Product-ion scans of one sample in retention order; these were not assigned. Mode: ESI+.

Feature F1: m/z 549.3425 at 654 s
[549.3384,100]
[546.3682,20]
[489.3252,8]
[437.2141,10]
[379.2067,18]
[377.1929,17]
[281.1326,8]
[225.0764,16]
[207.0662,17]
[185.0804,25]
[183.0643,8]
[179.0701,14]
[167.0707,14]
[139.0756,18]

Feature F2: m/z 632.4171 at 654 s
[632.4120,100]
[630.4219,20]
[630.3130,11]
[572.3911,14]
[520.2980,10]
[460.2601,10]
[376.2272,19]
[293.1730,13]
[251.0926,14]
[234.0889,9]
[233.0809,18]
[220.1298,8]
[205.0838,13]
[187.0754,9]

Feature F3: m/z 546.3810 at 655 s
[546.3746,100]
[544.3654,41]
[543.3976,19]
[434.2621,17]
[432.2267,17]
[225.0730,52]
[207.0667,28]
[185.0767,41]
[167.0651,18]
[166.0682,14]
[165.0523,19]
[161.0584,24]
[135.1139,14]
[133.0670,25]

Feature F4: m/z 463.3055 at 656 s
[463.3042,100]
[445.4104,1]
[411.3607,2]
[353.1821,1]
[351.1738,5]
[242.2062,2]
[159.1151,2]
[135.1167,1]
[115.0599,2]

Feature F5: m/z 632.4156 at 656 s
[632.4127,100]
[630.3988,23]
[629.4316,20]
[573.3956,16]
[572.3902,10]
[460.2723,14]
[293.1725,22]
[267.1401,10]
[266.1351,10]
[263.1471,10]
[244.1352,14]
[233.0794,10]
[216.9799,10]
[211.0936,13]

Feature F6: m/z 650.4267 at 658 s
[650.4223,44]
[648.4661,12]
[647.4370,9]
[566.2893,9]
[552.2731,9]
[378.2287,13]
[377.2328,29]
[376.2285,100]
[358.2159,16]
[344.2014,9]
[284.1477,11]
[141.0367,9]
[107.0858,9]
[97.0089,10]

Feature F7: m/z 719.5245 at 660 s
[719.5182,100]
[717.4894,15]
[717.1916,21]
[716.4956,21]
[570.4721,17]
[377.2337,18]
[376.2314,15]
[284.2221,15]
[267.1925,13]
[169.1694,37]
[149.0567,20]
[148.1228,15]
[137.0440,13]
[131.0866,14]

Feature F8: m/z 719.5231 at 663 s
[719.5193,100]
[717.4510,7]
[717.1781,7]
[716.4347,7]
[570.4710,9]
[383.3490,9]
[376.2271,15]
[315.2749,8]
[280.1348,15]
[278.2176,7]
[235.2160,18]
[170.1719,8]
[169.1684,16]
[147.1148,8]

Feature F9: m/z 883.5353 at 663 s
[883.5341,100]
[881.5367,8]
[879.5714,10]
[693.3522,7]
[610.2790,10]
[609.2717,34]
[591.2472,10]
[550.2454,8]
[549.2452,12]
[547.2241,10]
[527.2985,8]
[381.8041,7]
[327.2326,8]
[226.1488,7]

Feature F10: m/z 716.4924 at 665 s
[713.4744,23]
[383.3392,21]
[376.2314,41]
[360.2351,19]
[358.2084,21]
[322.1960,20]
[281.1299,19]
[280.1370,27]
[235.2177,19]
[169.1692,100]
[157.1033,22]
[149.0379,25]
[143.0900,19]
[105.0683,22]

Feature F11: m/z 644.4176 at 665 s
[644.4133,100]
[586.4051,10]
[585.3934,13]
[584.3915,19]
[534.3002,10]
[532.2840,12]
[528.3298,11]
[474.2849,13]
[358.2599,10]
[320.1468,18]
[262.1442,24]
[246.1535,12]
[207.1335,13]
[176.1376,10]

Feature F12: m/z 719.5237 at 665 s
[719.5201,100]
[717.4851,11]
[383.3410,20]
[280.1353,23]
[245.1323,9]
[235.2169,10]
[169.1694,78]
[153.1408,7]
[151.0578,7]
[145.1003,7]
[131.0867,8]
[117.0692,11]
[109.0997,8]
[93.0716,7]

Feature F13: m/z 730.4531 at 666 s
[730.4493,100]
[713.5242,9]
[672.4457,11]
[670.4312,12]
[610.4133,9]
[392.2293,10]
[346.1647,32]
[318.1701,12]
[306.1718,15]
[301.1617,9]
[294.2430,12]
[282.1447,9]
[260.1634,11]
[184.0735,11]

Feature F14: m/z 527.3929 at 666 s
[527.3898,100]
[525.2828,10]
[521.8777,14]
[521.3729,9]
[339.2291,6]
[283.1706,29]
[243.0842,8]
[210.1128,7]
[203.8676,7]
[199.1136,8]
[196.1333,9]
[183.0618,17]
[149.1365,8]
[147.0395,5]

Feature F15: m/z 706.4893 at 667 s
[706.4904,100]
[704.5025,12]
[704.4687,11]
[654.5045,8]
[435.2794,8]
[420.2370,12]
[406.2696,9]
[376.2203,14]
[346.1655,15]
[328.1597,9]
[300.1635,8]
[222.1024,8]
[217.1069,11]
[183.0688,10]

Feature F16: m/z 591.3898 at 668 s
[591.3843,100]
[588.4738,4]
[588.4316,4]
[479.2588,15]
[461.2459,6]
[367.1301,5]
[349.1187,6]
[317.2062,4]
[293.0612,5]
[257.1892,4]
[253.1387,5]
[207.1519,5]
[173.1269,4]
[143.0859,5]

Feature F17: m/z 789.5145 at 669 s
[789.5117,100]
[787.5599,7]
[787.4897,13]
[787.4542,8]
[625.4388,9]
[583.3260,9]
[533.2706,12]
[500.8607,8]
[497.3087,24]
[477.3574,8]
[477.3197,13]
[439.3825,8]
[280.1432,10]
[184.0729,16]

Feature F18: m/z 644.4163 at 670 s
[644.4125,100]
[641.4478,11]
[586.4016,12]
[584.3932,9]
[477.3195,11]
[474.2855,9]
[473.2670,9]
[472.2684,13]
[320.1502,10]
[278.1386,9]
[274.1437,12]
[256.1342,11]
[246.1526,11]
[234.1486,9]

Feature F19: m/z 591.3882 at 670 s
[591.3871,100]
[589.4012,4]
[588.4666,5]
[588.3883,4]
[557.3931,2]
[480.2752,5]
[479.2630,10]
[414.2697,3]
[367.1364,2]
[335.3023,3]
[158.1059,3]
[150.1000,3]
[145.1004,3]
[123.1129,2]

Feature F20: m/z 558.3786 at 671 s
[558.3760,100]
[448.2652,12]
[446.2488,11]
[336.1385,9]
[334.1249,13]
[281.1397,4]
[276.1254,5]
[274.1317,5]
[237.1268,4]
[236.1312,6]
[208.1319,9]
[197.0750,7]
[181.1219,4]
[150.1268,6]

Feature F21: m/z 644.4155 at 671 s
[644.4120,100]
[642.4611,15]
[641.4475,16]
[584.3892,23]
[532.2867,11]
[474.2877,10]
[472.2698,11]
[320.1495,9]
[274.1408,12]
[257.1353,9]
[234.1508,10]
[228.1380,9]
[223.0968,16]
[205.0878,9]

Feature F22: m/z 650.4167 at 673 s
[650.4178,100]
[648.4340,20]
[647.4313,58]
[646.4222,26]
[636.4450,14]
[587.4114,17]
[568.4062,15]
[376.2305,44]
[284.1482,28]
[279.0907,13]
[277.0701,15]
[223.0973,68]
[205.0863,24]
[147.0779,15]

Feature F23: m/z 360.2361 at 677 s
[360.2353,100]
[358.3219,6]
[319.1988,8]
[309.2259,8]
[247.1519,5]
[232.0338,8]
[213.1605,8]
[181.0894,10]
[157.0947,8]
[152.0545,11]
[145.1006,7]
[139.0492,8]
[135.8618,8]
[107.0756,11]

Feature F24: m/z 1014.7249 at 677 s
[564.3529,4]
[563.3525,14]
[562.3982,11]
[561.3944,41]
[560.3928,100]
[559.3789,8]
[558.3743,14]
[556.4047,3]
[500.3743,3]
[477.3180,13]
[388.2669,3]
[254.1369,3]
[236.1306,6]
[171.0609,3]

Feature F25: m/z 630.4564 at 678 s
[630.4502,88]
[628.4415,17]
[612.4512,8]
[378.2329,8]
[377.2370,37]
[376.2314,100]
[359.2205,9]
[358.2201,23]
[344.2049,13]
[204.0794,8]
[163.1116,10]
[143.0852,9]
[105.0669,8]
[95.0836,9]

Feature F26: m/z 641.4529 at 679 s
[641.4507,100]
[638.4752,15]
[586.3981,15]
[478.3228,27]
[477.3188,44]
[441.2929,13]
[424.2913,19]
[390.2436,12]
[365.1926,26]
[335.1974,14]
[298.1639,12]
[278.1383,17]
[260.1309,16]
[216.1389,16]

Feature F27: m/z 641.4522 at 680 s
[641.4501,100]
[638.4818,16]
[637.4805,14]
[478.3233,27]
[477.3178,73]
[423.2838,16]
[417.3001,13]
[317.1887,13]
[311.1624,12]
[305.1732,13]
[280.1494,12]
[271.1769,14]
[270.1545,16]
[217.1481,12]

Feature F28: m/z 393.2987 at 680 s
[393.2967,100]
[391.2818,21]
[376.2360,2]
[372.1546,3]
[333.2781,2]
[171.0673,3]
[167.0346,11]
[163.1486,2]
[153.0563,2]
[150.0279,5]
[149.0228,53]
[131.0645,3]
[121.0375,3]
[109.1048,3]

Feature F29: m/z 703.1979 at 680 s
[703.1974,78]
[701.1959,100]
[684.1859,13]
[683.1848,18]
[639.1382,23]
[637.1508,20]
[630.1600,18]
[611.1533,13]
[596.1587,15]
[595.1597,21]
[565.1387,23]
[548.2369,15]
[376.2300,16]
[184.0716,29]

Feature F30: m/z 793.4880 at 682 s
[793.4883,100]
[791.5746,9]
[791.5001,10]
[543.2993,24]
[512.1915,10]
[491.2572,25]
[391.2797,22]
[376.2209,9]
[313.2714,8]
[301.1306,10]
[184.0718,28]
[167.0565,7]
[167.0324,18]
[149.0230,21]

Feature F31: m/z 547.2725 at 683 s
[547.2693,100]
[519.2772,5]
[518.2698,5]
[516.2523,5]
[505.2499,6]
[504.2512,7]
[489.2262,4]
[488.2520,7]
[488.2140,6]
[487.2506,7]
[477.2251,5]
[476.2343,9]
[473.1952,5]
[461.1955,4]

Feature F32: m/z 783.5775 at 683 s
[478.3060,2]
[415.2701,2]
[414.2697,17]
[413.2658,49]
[395.3060,4]
[394.3005,19]
[393.2981,100]
[392.2845,3]
[391.2805,14]
[333.2811,2]
[301.1412,6]
[235.2192,2]
[195.1875,2]
[184.0735,2]

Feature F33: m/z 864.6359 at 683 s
[479.3389,5]
[478.3172,12]
[477.3176,40]
[476.3605,8]
[475.3576,30]
[474.3560,100]
[473.3447,6]
[472.3393,12]
[415.2598,2]
[413.2660,8]
[362.2295,6]
[360.2380,3]
[318.1255,3]
[153.0519,2]

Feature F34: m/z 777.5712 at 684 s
[777.5712,10]
[775.5421,1]
[514.4021,1]
[431.2752,2]
[414.2684,17]
[413.2661,100]
[393.2888,1]
[392.2839,16]
[391.2816,97]
[302.1405,2]
[301.1407,11]
[279.1581,3]
[244.1722,2]
[189.0152,2]

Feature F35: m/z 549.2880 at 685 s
[549.2863,100]
[547.2698,38]
[522.2938,6]
[521.2909,11]
[520.2479,4]
[519.2683,3]
[517.2581,5]
[473.1995,4]
[461.2342,5]
[447.2182,9]
[436.2575,4]
[435.2539,9]
[434.2471,3]
[433.2067,4]

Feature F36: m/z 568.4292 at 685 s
[568.4279,100]
[477.3683,23]
[476.3636,78]
[209.1306,11]
[197.1298,13]
[196.1257,11]
[185.1350,10]
[173.1300,14]
[172.1152,11]
[157.1017,13]
[147.1158,11]
[145.0995,17]
[133.1015,16]
[131.0836,9]

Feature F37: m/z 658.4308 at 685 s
[658.4286,100]
[599.4126,6]
[598.4775,4]
[598.4074,6]
[546.3053,4]
[487.2884,4]
[486.2809,11]
[376.2264,7]
[374.1593,5]
[310.1652,8]
[292.1527,15]
[274.1442,8]
[246.1501,7]
[219.1370,6]

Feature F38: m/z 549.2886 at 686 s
[549.2863,100]
[547.2701,9]
[522.2916,7]
[521.2921,17]
[520.2478,5]
[518.2624,2]
[462.2373,3]
[461.2297,3]
[448.2218,3]
[447.2153,10]
[436.2550,4]
[435.2542,11]
[433.1997,5]
[266.1389,4]

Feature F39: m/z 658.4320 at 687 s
[658.4290,100]
[599.4152,5]
[598.4067,9]
[547.3049,4]
[546.3052,5]
[538.3856,4]
[486.2829,10]
[426.2606,5]
[374.1583,4]
[292.1543,12]
[274.1444,14]
[246.1481,12]
[228.1380,8]
[219.1404,3]

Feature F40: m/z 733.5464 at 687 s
[733.5444,100]
[731.5726,15]
[731.4863,25]
[730.5585,20]
[730.4623,12]
[634.4017,8]
[532.3051,9]
[392.2874,11]
[305.1456,13]
[292.1568,12]
[271.0790,13]
[253.0702,19]
[184.0714,17]
[165.0398,8]

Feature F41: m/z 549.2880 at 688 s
[549.2850,100]
[522.2939,10]
[521.2889,23]
[447.2180,10]
[435.2510,25]
[434.2440,11]
[378.2621,18]
[267.1401,23]
[266.1393,85]
[248.1276,50]
[220.1299,15]
[202.1222,39]
[175.1113,15]
[174.1262,12]

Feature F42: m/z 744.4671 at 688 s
[744.4655,100]
[742.5386,14]
[685.4756,11]
[684.4418,20]
[625.4440,12]
[572.3235,16]
[491.3527,12]
[379.2231,19]
[336.1768,27]
[318.1682,32]
[300.1633,26]
[282.1452,18]
[272.1652,20]
[226.1536,17]

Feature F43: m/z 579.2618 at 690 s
[579.2595,100]
[577.3724,11]
[576.4108,11]
[551.2717,17]
[536.2722,21]
[535.2705,12]
[507.2720,10]
[504.2460,20]
[503.2479,38]
[492.2219,8]
[420.2356,11]
[310.1543,8]
[293.1684,8]
[191.1383,9]

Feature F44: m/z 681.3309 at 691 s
[681.3260,100]
[679.4312,11]
[677.4885,9]
[581.3062,13]
[580.3036,44]
[579.2930,10]
[565.2773,9]
[521.2921,15]
[479.2404,21]
[376.2324,13]
[340.3494,17]
[339.3441,55]
[338.3412,22]
[305.3080,10]

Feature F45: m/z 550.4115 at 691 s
[378.2611,23]
[337.2516,12]
[267.1403,27]
[266.1394,100]
[249.1328,12]
[248.1281,98]
[243.1351,17]
[230.1158,11]
[225.1232,22]
[220.1315,26]
[202.1214,50]
[175.1118,26]
[174.1280,17]
[147.1141,13]

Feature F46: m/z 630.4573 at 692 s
[630.4556,100]
[614.4904,16]
[377.2349,22]
[376.2289,69]
[358.2169,22]
[345.2096,9]
[344.2055,9]
[328.2437,11]
[311.2207,33]
[286.2722,10]
[143.0832,10]
[140.0509,15]
[119.0824,11]
[97.0094,13]

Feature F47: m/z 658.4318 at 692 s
[658.4271,100]
[656.4692,59]
[655.4955,12]
[598.4058,13]
[426.2567,22]
[378.2312,12]
[377.2297,19]
[376.2316,46]
[374.1509,12]
[292.1532,11]
[274.1429,19]
[256.1307,13]
[246.1480,22]
[228.1396,19]

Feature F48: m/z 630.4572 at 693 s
[630.4556,99]
[377.2323,41]
[376.2287,100]
[359.2211,13]
[344.2054,23]
[311.2224,15]
[149.0957,11]
[145.0967,16]
[141.0370,19]
[140.0528,13]
[139.1129,11]
[107.0859,12]
[105.0709,14]
[97.0103,18]

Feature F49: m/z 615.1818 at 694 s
[615.1794,89]
[613.1804,100]
[588.1854,6]
[587.1827,9]
[586.1885,5]
[585.1877,8]
[534.2626,10]
[533.2493,5]
[528.1223,5]
[527.1214,8]
[525.1270,13]
[505.2601,5]
[462.2379,5]
[461.2355,12]

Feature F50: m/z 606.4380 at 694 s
[606.4354,100]
[604.4412,37]
[603.4657,16]
[603.4218,20]
[494.3052,13]
[435.3014,13]
[434.2883,26]
[376.2288,13]
[322.1645,16]
[276.1606,26]
[258.1492,25]
[217.1236,24]
[189.1314,13]
[146.1161,16]

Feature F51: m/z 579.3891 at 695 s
[579.3870,100]
[577.5200,6]
[577.3654,45]
[576.4271,12]
[521.2946,5]
[479.2452,7]
[467.2523,10]
[465.2488,6]
[355.1347,5]
[347.1817,8]
[343.2979,5]
[230.1290,5]
[109.1039,5]
[106.0776,6]

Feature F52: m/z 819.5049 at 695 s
[819.5006,100]
[817.5556,13]
[817.4554,5]
[817.3696,5]
[816.5367,6]
[590.4907,4]
[543.2907,6]
[518.2786,8]
[517.2756,17]
[512.2853,8]
[479.3056,10]
[398.2524,5]
[333.2449,7]
[184.0721,7]

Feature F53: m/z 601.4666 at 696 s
[601.4616,100]
[599.4621,17]
[599.4175,16]
[598.4321,14]
[413.2790,12]
[376.2306,10]
[336.1811,10]
[279.2120,10]
[276.1636,10]
[217.1207,11]
[195.1207,10]
[189.1282,10]
[185.1423,9]
[133.0666,12]

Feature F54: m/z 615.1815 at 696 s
[615.1788,82]
[613.4321,14]
[613.1799,100]
[598.1609,6]
[588.1859,6]
[587.1837,9]
[585.1835,12]
[541.1340,8]
[534.2631,9]
[505.2765,9]
[461.2328,11]
[376.2298,5]
[360.2412,6]
[358.2262,5]

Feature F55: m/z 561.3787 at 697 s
[561.3754,100]
[559.4388,8]
[559.3864,5]
[558.6115,6]
[558.4410,21]
[557.4338,4]
[532.2546,5]
[278.3156,4]
[237.1127,12]
[206.0630,4]
[166.1633,4]
[142.9338,4]
[137.1312,5]
[119.0888,4]

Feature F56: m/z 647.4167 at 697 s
[647.4132,100]
[645.4831,9]
[645.4239,8]
[588.3868,10]
[587.3915,7]
[549.4991,5]
[475.2628,8]
[374.2121,6]
[281.1354,10]
[264.1321,5]
[263.1268,16]
[236.1341,7]
[235.1313,28]
[166.0685,5]

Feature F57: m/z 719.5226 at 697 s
[719.5156,100]
[717.5515,10]
[717.4608,16]
[717.3458,9]
[716.5740,11]
[716.4760,8]
[439.1475,7]
[171.1157,9]
[170.1736,6]
[169.1700,29]
[166.0674,8]
[147.1174,8]
[119.0834,9]
[104.0656,7]

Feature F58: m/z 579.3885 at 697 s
[579.3843,100]
[577.5361,12]
[577.4457,10]
[577.3703,94]
[577.2658,10]
[577.0847,9]
[558.6051,23]
[477.2579,9]
[467.2596,13]
[420.2219,12]
[271.1427,11]
[143.1074,11]
[135.1118,14]
[111.1199,9]

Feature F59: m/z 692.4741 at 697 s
[692.4708,100]
[690.5281,6]
[690.4730,7]
[689.5060,16]
[633.4548,18]
[632.4530,16]
[580.3356,8]
[520.3233,8]
[498.3432,6]
[386.2215,7]
[375.2150,7]
[228.0884,9]
[182.0801,14]
[155.0737,6]

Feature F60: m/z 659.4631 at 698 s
[659.4603,100]
[657.4740,18]
[656.4702,21]
[600.4387,7]
[599.4421,11]
[547.3369,8]
[417.2721,10]
[381.2744,8]
[377.2344,11]
[376.2296,33]
[353.2095,7]
[334.1283,11]
[333.1432,12]
[223.1449,12]

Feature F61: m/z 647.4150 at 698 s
[647.4130,100]
[645.4846,5]
[588.3887,5]
[587.3937,7]
[578.2920,7]
[535.3040,4]
[475.2694,7]
[360.2421,5]
[281.1403,13]
[263.1278,18]
[236.1382,7]
[235.1337,22]
[211.0951,4]
[175.1107,5]

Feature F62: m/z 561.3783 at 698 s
[561.3767,100]
[559.5529,6]
[559.4404,11]
[559.3890,8]
[558.6042,10]
[558.4399,18]
[449.2485,7]
[376.2327,5]
[364.2655,4]
[238.1180,9]
[237.1141,13]
[209.1184,5]
[181.1188,5]
[109.0998,6]

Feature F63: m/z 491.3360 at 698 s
[491.3342,100]
[489.3240,8]
[488.8058,7]
[488.3609,7]
[467.7127,6]
[447.3919,7]
[133.0850,9]

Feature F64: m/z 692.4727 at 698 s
[692.4713,100]
[689.5266,6]
[633.4582,5]
[632.4478,20]
[580.3456,5]
[521.3246,6]
[520.3255,8]
[450.2848,6]
[228.0854,5]
[211.0605,13]
[200.0880,5]
[193.0505,6]
[172.1329,5]
[146.1169,5]

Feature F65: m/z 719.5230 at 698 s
[719.5201,100]
[717.5574,11]
[717.4675,10]
[716.5722,11]
[663.5076,13]
[376.2258,12]
[344.2173,10]
[235.2146,10]
[170.1694,10]
[169.1689,30]
[131.0845,12]
[120.0865,10]
[119.0849,10]
[117.0676,11]

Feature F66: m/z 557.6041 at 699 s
[557.6024,100]
[555.3911,46]
[447.2825,37]
[370.2006,31]
[351.1792,34]
[256.1698,29]
[237.1149,68]
[221.1522,28]
[221.0340,34]
[207.1321,29]
[163.1062,50]
[159.1202,29]
[151.1470,62]
[125.1314,32]

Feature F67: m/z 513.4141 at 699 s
[513.4128,100]
[511.5039,2]
[511.3596,19]
[505.7781,3]
[502.2063,2]
[497.3289,2]
[472.0929,2]
[467.2225,2]
[442.3122,2]
[414.2662,2]
[413.2612,4]
[191.1904,2]
[153.0933,2]

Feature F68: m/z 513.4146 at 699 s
[513.4120,100]
[511.3575,10]
[511.2402,2]
[449.3077,2]
[416.2386,1]
[166.0734,2]
[151.1127,2]
[145.1042,1]

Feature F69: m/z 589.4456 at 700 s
[589.4421,100]
[587.4977,9]
[587.4285,11]
[463.2957,7]
[401.1988,7]
[314.2821,13]
[261.2237,7]
[243.1237,7]
[221.1610,7]
[174.1504,7]
[133.0666,7]
[124.0126,8]
[110.0615,7]
[108.0883,8]

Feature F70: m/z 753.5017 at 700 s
[753.4919,100]
[751.5153,11]
[711.3747,9]
[589.4799,17]
[507.3057,9]
[502.3427,10]
[383.2086,14]
[313.2734,16]
[259.2069,10]
[203.1511,18]
[171.1192,9]
[166.0695,9]
[146.1039,9]
[91.0565,10]

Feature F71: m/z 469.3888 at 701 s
[469.3868,100]
[467.3351,4]
[467.2609,1]
[467.2295,1]
[466.3748,1]
[449.4282,1]
[449.3332,1]
[437.3362,1]
[241.1982,1]
[222.1457,1]
[191.1809,1]
[175.1466,1]
[162.1424,1]

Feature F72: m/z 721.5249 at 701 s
[721.5225,100]
[719.5236,37]
[718.5280,6]
[664.4892,7]
[663.5168,8]
[663.4999,6]
[474.3111,6]
[384.3393,5]
[383.3426,4]
[379.2237,4]
[235.2167,7]
[169.1706,11]
[159.1178,5]
[105.0684,5]

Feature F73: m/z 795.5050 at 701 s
[795.5002,100]
[793.5026,10]
[792.6071,7]
[792.5274,13]
[791.5153,15]
[592.2368,6]
[520.2944,9]
[519.2869,14]
[517.2756,17]
[360.2354,11]
[311.1382,5]
[184.0730,8]
[146.1145,6]
[117.0589,6]

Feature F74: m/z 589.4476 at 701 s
[589.4422,100]
[587.5684,5]
[587.4918,5]
[587.4329,13]
[554.7027,5]
[464.2937,5]
[360.2319,8]
[319.7034,4]
[219.1456,5]
[209.1060,5]
[189.0925,5]
[179.1462,4]
[171.0829,5]
[127.0330,5]

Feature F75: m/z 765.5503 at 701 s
[765.5461,100]
[763.4593,18]
[762.5120,9]
[761.5906,9]
[761.4999,6]
[703.4261,8]
[591.3199,5]
[477.3301,7]
[323.1162,6]
[284.1256,8]
[283.1159,11]
[281.1029,5]
[277.1070,6]
[265.1098,13]

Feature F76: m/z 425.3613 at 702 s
[425.3604,100]
[393.3488,3]
[309.2199,3]
[215.1422,3]
[209.0742,3]
[157.1019,3]
[149.0951,4]
[135.1210,2]
[131.0849,5]

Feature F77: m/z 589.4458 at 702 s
[589.4421,100]
[587.5412,5]
[503.2470,4]
[419.2435,4]
[378.1934,5]
[333.2209,5]
[313.2812,7]
[290.2489,5]
[260.2249,4]
[225.2314,6]
[215.0845,4]
[202.0768,4]
[193.0442,5]
[159.1175,6]

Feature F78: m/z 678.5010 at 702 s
[678.5009,100]
[676.4716,13]
[675.4640,17]
[618.4103,11]
[617.3986,11]
[505.2782,13]
[477.3238,10]
[405.1247,12]
[376.2268,9]
[280.0890,12]
[279.0863,19]
[237.0749,12]
[207.1015,10]
[193.0870,11]

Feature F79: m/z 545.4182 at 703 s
[545.4152,100]
[543.3798,6]
[542.4644,5]
[493.4339,5]
[487.3290,9]
[419.2694,5]
[376.2270,5]
[207.1442,6]
[201.0687,7]
[184.0424,7]
[175.1544,7]
[119.0837,7]

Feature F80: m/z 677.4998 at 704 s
[677.4948,100]
[675.4641,4]
[674.4663,6]
[617.3958,5]
[505.2704,4]
[279.0861,6]
[261.0723,4]
[251.0945,6]
[239.0913,6]
[237.0708,4]
[233.0793,6]
[219.0652,3]
[187.0781,4]
[151.0697,4]

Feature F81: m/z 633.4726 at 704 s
[633.4683,100]
[631.4600,11]
[630.4511,10]
[578.4718,3]
[577.4545,10]
[576.7730,3]
[519.2935,3]
[419.2786,3]
[376.2257,3]
[358.2238,3]
[335.2012,4]
[269.1475,4]
[223.1479,3]
[128.0603,3]

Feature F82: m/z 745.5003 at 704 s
[745.4944,100]
[743.5825,10]
[743.4965,12]
[727.5458,9]
[709.3575,10]
[685.4713,13]
[665.4959,11]
[399.2011,9]
[397.2366,13]
[379.2197,15]
[291.2389,12]
[273.1524,13]
[137.0929,12]
[105.0721,11]

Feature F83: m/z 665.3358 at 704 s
[665.3313,100]
[663.4610,19]
[662.4596,10]
[661.4693,9]
[634.3042,11]
[633.3035,10]
[588.2639,9]
[577.2825,11]
[560.2701,16]
[559.2730,54]
[531.2724,9]
[531.2376,9]
[343.1612,10]
[111.1134,10]

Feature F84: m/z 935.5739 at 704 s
[935.5710,100]
[932.6786,3]
[932.6087,5]
[931.5886,5]
[774.5226,5]
[773.5034,5]
[705.4643,4]
[680.3337,4]
[679.3313,6]
[661.3577,3]
[660.3643,3]
[659.3592,9]
[594.2856,3]
[566.2524,4]

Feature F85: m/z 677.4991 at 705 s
[677.4951,100]
[675.4634,11]
[674.4667,3]
[618.4086,3]
[617.4030,2]
[279.0864,4]
[261.0789,3]
[239.0916,7]
[237.0750,3]
[233.0809,3]
[215.0740,4]
[199.0986,3]
[193.0828,3]
[159.0794,2]

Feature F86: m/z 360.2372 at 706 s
[360.2366,100]
[358.7280,7]
[358.2247,7]
[154.0721,5]
[152.0574,5]
[149.0176,7]
[140.0552,8]
[133.0988,7]
[131.0782,10]
[129.0686,10]

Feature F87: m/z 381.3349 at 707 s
[381.3339,100]
[366.3179,4]
[363.3652,4]
[240.1776,6]
[147.1182,4]

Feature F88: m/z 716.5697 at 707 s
[716.5642,100]
[714.4734,44]
[713.4673,33]
[713.3399,43]
[699.5352,32]
[573.4067,42]
[365.1782,30]
[315.2782,25]
[301.1964,30]
[177.1104,43]
[169.1703,36]
[146.1160,65]
[97.1269,29]
[61.0921,25]

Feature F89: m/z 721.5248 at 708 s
[721.5234,100]
[719.5081,9]
[718.5379,2]
[659.4421,2]
[595.3873,3]
[548.4559,2]
[464.3296,2]
[403.3092,2]
[275.1318,2]
[243.1177,4]
[216.0360,2]
[169.1696,4]
[134.9962,2]
[104.0615,2]

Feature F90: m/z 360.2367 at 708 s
[360.2349,100]
[358.3064,9]
[358.2149,7]
[328.2073,7]
[292.1791,6]
[173.1348,7]
[152.0535,6]
[148.1090,7]
[134.0968,8]
[118.0639,8]
[115.0431,6]
[107.0700,11]
[100.0350,8]
[91.0565,9]

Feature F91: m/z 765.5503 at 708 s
[765.5496,100]
[763.4768,12]
[762.6002,12]
[762.5014,11]
[761.5955,7]
[756.4975,6]
[594.2810,7]
[439.1224,7]
[313.2710,7]
[265.1051,20]
[167.0849,7]
[161.0906,7]
[155.1192,8]
[123.1196,7]

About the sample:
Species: Cyanobacteria
Mass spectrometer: maXis
Preparation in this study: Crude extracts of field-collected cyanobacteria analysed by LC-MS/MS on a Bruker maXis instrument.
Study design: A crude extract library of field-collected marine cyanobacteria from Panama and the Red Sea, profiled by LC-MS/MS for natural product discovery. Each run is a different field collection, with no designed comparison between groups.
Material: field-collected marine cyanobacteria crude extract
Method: maXis LC-MS/MS
Project: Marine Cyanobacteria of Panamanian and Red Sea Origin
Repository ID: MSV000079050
